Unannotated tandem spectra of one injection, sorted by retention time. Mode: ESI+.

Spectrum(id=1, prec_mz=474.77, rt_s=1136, m_z=[250.52, 268.32, 282.49, 316.85, 334.48, 348.43, 350.21, 351.42, 352.30, 360.03, 362.72, 365.19, 366.22, 366.99, 369.84, 375.17, 377.38, 378.58, 379.83, 380.48, 393.14, 394.29, 417.82, 474.85], height=[4, 3, 7, 20, 100, 20, 10, 18, 83, 3, 54, 4, 65, 3, 6, 4, 4, 6, 46, 44, 9, 66, 5, 40])

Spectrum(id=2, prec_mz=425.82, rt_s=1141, m_z=[152.56, 313.47, 326.61, 377.97, 380.45, 389.30, 396.64, 407.06, 408.02, 425.66], height=[25, 21, 91, 8, 83, 42, 27, 12, 37, 100])

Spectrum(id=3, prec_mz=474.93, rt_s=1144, m_z=[316.84, 333.57, 334.56, 342.85, 348.10, 348.73, 350.83, 351.60, 352.34, 362.79, 364.06, 365.48, 366.31, 369.93, 376.38, 378.17, 379.19, 380.13, 380.89, 393.23, 394.27, 425.87, 474.86], height=[11, 7, 75, 4, 11, 27, 5, 16, 86, 51, 5, 14, 31, 8, 3, 3, 9, 100, 4, 10, 52, 3, 50])

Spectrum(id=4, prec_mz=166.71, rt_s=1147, m_z=[74.50, 119.82, 124.71, 134.53, 138.91, 148.74, 149.70, 152.57, 166.59], height=[7, 100, 11, 77, 25, 78, 8, 31, 20])

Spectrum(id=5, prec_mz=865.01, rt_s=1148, m_z=[334.51, 351.66, 352.42, 366.16, 380.31, 394.52, 444.50, 474.83, 483.96, 488.55, 490.25, 491.38, 492.16, 506.12, 696.10, 707.13, 835.92, 849.86, 864.95], height=[21, 9, 7, 4, 11, 4, 5, 99, 6, 4, 11, 24, 49, 100, 6, 6, 6, 5, 54])

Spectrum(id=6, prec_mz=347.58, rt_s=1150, m_z=[137.57, 214.53, 227.83, 234.74, 235.96, 241.40, 248.56, 249.63, 261.01, 266.56, 267.48, 274.81, 276.85, 280.49, 295.92, 299.34, 320.45, 322.73, 329.16, 329.82, 334.00, 347.82], height=[17, 51, 11, 45, 20, 26, 25, 7, 31, 8, 25, 20, 100, 16, 13, 11, 13, 36, 25, 31, 5, 52])

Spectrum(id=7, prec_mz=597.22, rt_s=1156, m_z=[193.25, 242.41, 249.41, 305.46, 310.20, 313.28, 354.35, 356.91, 361.75, 382.11, 386.19, 391.74, 417.22, 417.95, 466.37, 482.50, 483.53, 484.86, 507.34, 533.07, 541.06, 541.67, 548.78, 551.09, 579.11, 593.20, 594.42, 597.04], height=[18, 39, 20, 31, 12, 13, 100, 10, 36, 14, 9, 19, 66, 32, 21, 8, 8, 15, 24, 20, 58, 38, 14, 12, 47, 9, 15, 20])

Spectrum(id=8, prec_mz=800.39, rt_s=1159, m_z=[413.88, 654.94, 656.88, 671.12, 692.38, 708.44, 768.61, 781.63, 789.18, 800.13], height=[38, 100, 8, 29, 4, 19, 15, 83, 48, 26])

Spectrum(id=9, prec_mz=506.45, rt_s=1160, m_z=[230.43, 264.25, 350.98, 352.19, 355.12, 368.20, 376.17, 379.73, 382.15, 393.70, 394.63, 411.17, 420.60, 438.86, 450.61, 461.47, 474.72, 488.52, 489.63, 490.43, 496.78], height=[12, 9, 16, 24, 13, 100, 16, 6, 47, 37, 9, 8, 15, 18, 61, 12, 14, 17, 20, 21, 14])

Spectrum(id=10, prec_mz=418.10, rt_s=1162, m_z=[207.54, 244.39, 298.57, 299.36, 301.78, 305.78, 320.15, 323.00, 337.60, 361.29, 362.21, 382.59, 386.95, 389.43, 390.68, 400.09, 400.72, 408.96, 418.17], height=[38, 63, 36, 19, 49, 23, 25, 16, 11, 100, 16, 18, 80, 75, 49, 38, 33, 58, 87])

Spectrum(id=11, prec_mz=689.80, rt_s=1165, m_z=[282.92, 298.51, 340.73, 341.33, 355.70, 356.68, 359.33, 362.37, 367.12, 430.98, 431.59, 432.63, 433.68, 442.87, 463.49, 546.06, 613.62, 617.91, 629.03, 633.15, 639.14, 642.04, 658.80, 671.86, 674.48, 680.12, 685.50, 689.70], height=[15, 13, 6, 2, 8, 6, 21, 7, 9, 19, 22, 4, 45, 13, 15, 5, 11, 15, 22, 12, 32, 12, 6, 17, 12, 21, 5, 100])

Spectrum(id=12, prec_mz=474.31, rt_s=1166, m_z=[204.70, 316.86, 333.55, 334.52, 343.82, 347.67, 348.58, 349.88, 350.78, 351.55, 352.25, 362.07, 362.71, 363.99, 364.85, 366.10, 367.24, 370.66, 379.30, 380.25, 381.49, 392.67, 393.65, 394.39, 397.77, 424.64, 425.43, 474.18], height=[5, 17, 3, 100, 4, 5, 28, 6, 15, 13, 81, 3, 53, 7, 11, 70, 7, 4, 26, 62, 3, 5, 11, 38, 4, 3, 6, 8])

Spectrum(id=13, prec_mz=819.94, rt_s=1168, m_z=[339.05, 438.57, 460.18, 483.46, 495.82, 579.10, 605.21, 643.10, 648.99, 661.46, 692.28, 752.90, 757.14, 770.65, 773.49, 781.61, 786.38, 791.02, 800.14, 805.58, 820.29], height=[34, 28, 17, 76, 58, 5, 63, 21, 35, 65, 11, 31, 26, 35, 20, 7, 50, 17, 29, 10, 100])

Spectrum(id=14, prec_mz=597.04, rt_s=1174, m_z=[193.69, 249.53, 278.44, 292.89, 297.05, 305.85, 354.21, 356.09, 361.24, 371.08, 386.63, 409.63, 415.03, 417.39, 428.79, 466.63, 467.41, 480.48, 484.72, 498.34, 506.68, 508.19, 540.12, 540.95, 550.91, 560.72, 578.93, 597.06], height=[9, 10, 8, 7, 15, 14, 19, 16, 47, 12, 19, 12, 15, 69, 17, 30, 12, 8, 29, 100, 7, 13, 8, 41, 11, 11, 23, 30])

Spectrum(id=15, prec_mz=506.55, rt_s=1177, m_z=[324.66, 328.25, 332.36, 360.48, 376.66, 381.29, 382.09, 382.69, 385.07, 394.14, 394.87, 397.87, 400.53, 407.15, 412.49, 444.79, 460.46, 461.14, 475.03, 477.94, 480.00, 483.82, 484.62, 491.08, 498.32, 506.61], height=[4, 7, 6, 16, 35, 12, 38, 9, 17, 28, 13, 10, 10, 12, 20, 100, 23, 10, 17, 12, 30, 26, 8, 8, 44, 65])

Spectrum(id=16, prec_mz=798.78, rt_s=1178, m_z=[431.02, 593.35, 651.85, 667.51, 671.63, 718.09, 740.67, 744.66, 750.69, 755.12, 762.29, 787.96, 790.68, 799.15], height=[19, 100, 8, 54, 11, 41, 13, 31, 26, 3, 27, 19, 6, 92])

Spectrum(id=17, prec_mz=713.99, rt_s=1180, m_z=[222.82, 236.73, 252.96, 284.60, 286.91, 454.76, 465.67, 500.05, 521.70, 555.02, 633.30, 640.78, 657.20, 664.77, 667.47, 685.51, 690.70, 695.34, 698.26, 704.83, 714.15], height=[34, 12, 9, 32, 12, 10, 9, 46, 17, 21, 22, 77, 61, 25, 37, 11, 42, 45, 18, 38, 100])

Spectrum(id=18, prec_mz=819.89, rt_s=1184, m_z=[458.36, 590.95, 604.84, 617.28, 646.03, 657.37, 673.03, 686.02, 759.86, 774.35, 783.19, 785.09, 787.36, 789.45, 820.01], height=[20, 36, 31, 24, 50, 23, 37, 15, 37, 100, 81, 15, 42, 100, 36])

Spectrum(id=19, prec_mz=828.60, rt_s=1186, m_z=[304.47, 479.45, 632.65, 640.24, 668.05, 714.79, 720.13, 730.69, 780.50, 785.66, 793.63, 799.71, 810.15, 811.29, 825.61], height=[21, 100, 51, 17, 18, 43, 56, 19, 93, 14, 30, 38, 41, 12, 29])

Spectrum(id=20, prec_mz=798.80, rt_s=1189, m_z=[357.97, 601.98, 704.61, 711.19, 712.23, 718.28, 753.41, 758.44, 766.21, 799.13], height=[29, 11, 16, 29, 26, 7, 7, 50, 5, 100])

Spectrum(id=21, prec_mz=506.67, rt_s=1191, m_z=[260.64, 266.83, 277.99, 317.26, 319.20, 321.03, 346.79, 352.97, 367.86, 376.58, 379.68, 388.74, 393.76, 407.91, 409.73, 414.91, 417.15, 432.73, 449.72, 458.58, 468.98, 472.45, 474.56, 478.17, 488.32, 489.69, 491.43, 507.01], height=[14, 39, 15, 60, 21, 17, 14, 18, 21, 14, 58, 48, 22, 39, 38, 14, 27, 16, 100, 31, 25, 19, 27, 26, 28, 51, 27, 66])

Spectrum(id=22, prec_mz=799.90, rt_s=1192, m_z=[395.80, 440.58, 449.54, 606.58, 617.50, 628.69, 658.03, 683.39, 719.48, 739.74, 743.97, 745.24, 763.01, 775.97, 781.00, 782.10, 800.05], height=[10, 22, 25, 13, 23, 21, 24, 9, 17, 15, 19, 12, 10, 12, 27, 22, 100])

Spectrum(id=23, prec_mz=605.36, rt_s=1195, m_z=[313.72, 362.57, 369.38, 425.67, 437.26, 440.78, 482.84, 493.02, 549.11, 594.95, 595.92], height=[4, 4, 7, 24, 7, 4, 5, 48, 100, 23, 5])

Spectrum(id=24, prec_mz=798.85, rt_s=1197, m_z=[574.29, 641.09, 695.18, 751.91, 755.10, 761.89, 770.24, 781.50], height=[54, 58, 100, 39, 59, 64, 76, 64])

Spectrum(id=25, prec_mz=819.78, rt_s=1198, m_z=[338.73, 355.78, 366.83, 429.51, 471.85, 520.84, 534.91, 563.59, 623.71, 638.13, 699.12, 701.40, 705.82, 729.67, 731.32, 760.73, 772.97, 781.43, 786.44, 791.61, 801.83, 804.34, 819.46], height=[23, 19, 37, 4, 15, 9, 16, 10, 52, 58, 10, 15, 29, 19, 36, 100, 45, 8, 14, 37, 9, 12, 72])

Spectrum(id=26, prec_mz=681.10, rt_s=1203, m_z=[339.90, 382.87, 400.24, 471.39, 485.60, 507.09, 532.98, 540.98, 542.99, 569.12, 608.76, 635.17, 655.94, 663.23, 667.43, 680.92], height=[18, 33, 48, 19, 45, 17, 5, 19, 24, 65, 62, 71, 15, 46, 15, 100])

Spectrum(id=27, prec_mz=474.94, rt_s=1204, m_z=[316.87, 334.51, 347.67, 348.59, 349.58, 350.64, 352.27, 362.74, 364.02, 365.49, 366.42, 367.69, 375.97, 377.05, 377.96, 379.05, 379.68, 380.36, 383.84, 393.82, 394.52, 397.14, 397.98, 412.08, 425.64, 426.33, 458.86, 474.91], height=[24, 97, 3, 41, 3, 10, 100, 43, 9, 21, 81, 4, 4, 6, 8, 11, 17, 75, 3, 26, 66, 3, 4, 3, 5, 3, 3, 53])

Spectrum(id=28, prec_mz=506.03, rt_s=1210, m_z=[302.82, 311.29, 312.35, 317.17, 331.16, 333.44, 349.56, 373.23, 376.59, 390.60, 407.45, 410.82, 427.07, 433.95, 446.30, 459.16, 459.86, 474.83, 475.97, 476.63, 486.07, 487.78, 489.57, 490.58, 492.44, 497.30, 506.13], height=[15, 21, 16, 16, 7, 54, 8, 66, 20, 8, 52, 15, 18, 9, 19, 24, 29, 25, 83, 44, 35, 24, 32, 76, 15, 19, 100])

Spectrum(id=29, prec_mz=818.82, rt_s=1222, m_z=[446.36, 459.45, 484.74, 520.12, 618.82, 627.24, 635.08, 637.67, 669.80, 673.75, 692.13, 696.51, 698.78, 750.51, 755.30, 777.49, 791.37, 801.20, 808.09, 816.11, 818.63], height=[26, 51, 54, 44, 44, 13, 5, 100, 44, 27, 64, 18, 52, 31, 39, 37, 52, 8, 23, 73, 15])

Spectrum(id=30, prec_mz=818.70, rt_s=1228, m_z=[354.55, 360.48, 428.76, 430.79, 476.11, 506.32, 563.58, 679.46, 681.83, 698.99, 702.93, 721.99, 747.14, 754.90, 760.81, 783.21, 786.55, 787.25, 789.68, 800.03, 800.95, 808.15, 817.12], height=[50, 8, 16, 13, 9, 7, 21, 20, 8, 16, 18, 8, 18, 13, 12, 3, 15, 8, 8, 13, 7, 6, 100])

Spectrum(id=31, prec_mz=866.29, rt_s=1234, m_z=[316.75, 334.25, 352.08, 362.05, 362.68, 366.29, 369.96, 380.09, 394.31, 411.72, 474.84, 475.92, 489.99, 491.24, 492.36, 493.29, 500.59, 502.84, 505.26, 506.36, 507.42, 723.02, 759.89, 842.56, 866.24], height=[4, 6, 6, 5, 6, 12, 4, 5, 4, 3, 47, 20, 7, 6, 14, 13, 4, 3, 14, 57, 31, 7, 3, 12, 100])

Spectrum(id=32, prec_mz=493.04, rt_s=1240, m_z=[267.70, 268.53, 286.25, 300.65, 327.96, 345.36, 351.49, 352.62, 353.40, 362.03, 363.71, 366.20, 378.20, 378.82, 379.75, 381.03, 397.45, 398.29, 404.36, 410.41, 411.37, 412.42, 423.17, 430.12, 466.24, 476.48, 490.91, 492.89], height=[24, 16, 19, 10, 13, 38, 19, 17, 14, 12, 43, 9, 19, 46, 56, 64, 80, 74, 30, 100, 41, 83, 24, 15, 13, 23, 19, 57])

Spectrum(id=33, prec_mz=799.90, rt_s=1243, m_z=[476.91, 571.95, 601.61, 680.36, 681.97, 717.90, 771.09, 788.84], height=[84, 12, 23, 100, 18, 84, 14, 72])

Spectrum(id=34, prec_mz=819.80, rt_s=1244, m_z=[333.37, 564.20, 591.87, 596.31, 626.56, 660.97, 737.58, 756.71, 773.77, 774.86, 787.21, 788.08, 789.41, 794.85, 799.74, 820.02], height=[9, 18, 45, 94, 98, 100, 8, 33, 29, 12, 12, 38, 21, 7, 28, 36])

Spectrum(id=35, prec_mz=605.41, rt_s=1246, m_z=[313.78, 369.63, 380.88, 418.47, 493.12, 517.09, 549.15, 594.96, 595.90, 605.04], height=[3, 4, 4, 6, 23, 3, 100, 17, 9, 32])

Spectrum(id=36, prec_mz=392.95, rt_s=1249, m_z=[112.43, 113.39, 148.87, 149.85, 162.82, 165.66, 166.66, 167.63, 180.83, 258.13, 260.29, 261.36, 278.67, 279.65, 280.68, 392.92], height=[4, 8, 100, 62, 4, 3, 52, 20, 4, 4, 26, 34, 55, 82, 5, 11])

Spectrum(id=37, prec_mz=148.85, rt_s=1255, m_z=[84.57, 116.52, 134.57, 146.49, 148.75], height=[5, 100, 43, 3, 24])

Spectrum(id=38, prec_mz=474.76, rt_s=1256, m_z=[250.60, 316.89, 334.47, 345.73, 347.86, 348.61, 349.56, 350.21, 350.96, 351.73, 352.36, 361.87, 362.76, 363.80, 365.57, 366.32, 367.43, 374.15, 378.92, 379.74, 380.39, 393.27, 394.36, 398.53, 404.34, 425.14, 426.13, 474.87], height=[5, 23, 100, 6, 5, 51, 6, 6, 14, 31, 91, 6, 37, 10, 31, 91, 7, 8, 15, 26, 94, 13, 63, 6, 5, 9, 7, 40])

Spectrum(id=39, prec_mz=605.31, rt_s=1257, m_z=[313.62, 369.86, 409.86, 425.71, 465.12, 493.09, 528.87, 549.04, 549.65, 594.85, 595.61, 605.05], height=[5, 6, 7, 17, 5, 32, 5, 100, 21, 14, 3, 30])

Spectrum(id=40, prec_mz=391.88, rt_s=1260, m_z=[112.53, 148.85, 166.66, 180.59, 259.51, 260.46, 277.66, 278.63, 279.71], height=[4, 85, 31, 4, 5, 39, 4, 100, 5])

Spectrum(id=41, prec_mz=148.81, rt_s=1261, m_z=[80.60, 115.93, 116.59, 129.69, 130.67, 133.87, 134.50, 148.63], height=[6, 18, 100, 6, 5, 8, 52, 52])

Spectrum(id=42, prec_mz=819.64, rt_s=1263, m_z=[308.37, 320.96, 412.86, 428.94, 476.05, 540.00, 594.78, 623.66, 630.17, 694.68, 699.17, 703.71, 728.26, 738.47, 744.04, 758.64, 772.74, 774.37, 783.09, 788.60, 790.49], height=[23, 15, 100, 7, 12, 20, 17, 90, 49, 23, 17, 8, 13, 12, 25, 49, 85, 8, 24, 95, 61])

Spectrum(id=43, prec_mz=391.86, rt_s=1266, m_z=[148.87, 149.73, 162.96, 166.64, 260.35, 278.64, 279.65], height=[97, 4, 3, 54, 33, 100, 6])

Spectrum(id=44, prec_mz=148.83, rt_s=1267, m_z=[116.53, 129.72, 134.49, 148.77], height=[100, 5, 19, 38])

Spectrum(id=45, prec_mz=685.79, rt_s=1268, m_z=[268.89, 270.84, 284.61, 341.50, 354.65, 355.74, 356.75, 357.70, 358.55, 359.65, 360.57, 372.80, 386.36, 428.73, 429.69, 430.76, 444.65, 460.23, 461.26, 490.17, 667.34], height=[3, 3, 4, 3, 12, 6, 5, 5, 37, 17, 6, 9, 5, 46, 100, 43, 3, 5, 4, 3, 4])

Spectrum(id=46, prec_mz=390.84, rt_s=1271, m_z=[112.52, 148.88, 162.83, 166.65, 260.01, 260.62, 278.62], height=[3, 100, 4, 50, 10, 13, 72])

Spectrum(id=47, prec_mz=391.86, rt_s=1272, m_z=[112.40, 148.86, 162.86, 166.65, 180.52, 260.24, 278.65, 279.63], height=[6, 80, 4, 49, 5, 32, 100, 6])

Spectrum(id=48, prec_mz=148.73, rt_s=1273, m_z=[72.46, 102.02, 115.64, 116.50, 129.66, 130.75, 134.39, 149.02], height=[3, 4, 5, 100, 7, 4, 38, 28])

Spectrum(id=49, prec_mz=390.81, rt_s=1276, m_z=[148.86, 162.86, 166.64, 180.68, 259.80, 260.45, 278.62], height=[100, 4, 43, 4, 5, 17, 71])

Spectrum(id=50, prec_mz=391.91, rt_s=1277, m_z=[112.55, 148.89, 166.65, 260.24, 278.61], height=[4, 84, 39, 39, 100])

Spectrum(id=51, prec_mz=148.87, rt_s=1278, m_z=[115.64, 116.54, 129.92, 134.36, 148.76], height=[5, 100, 4, 25, 30])

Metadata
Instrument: LCQ Advantage
This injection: run type: medium control; treatment: untreated
Data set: Biofilm inhibitor taurolithocholic acid alters colony morphology, specialized metabolism, and virulence of Pseudomonas aeruginosa
Tags: Bile acids, biofilms, taurolithocholic acid
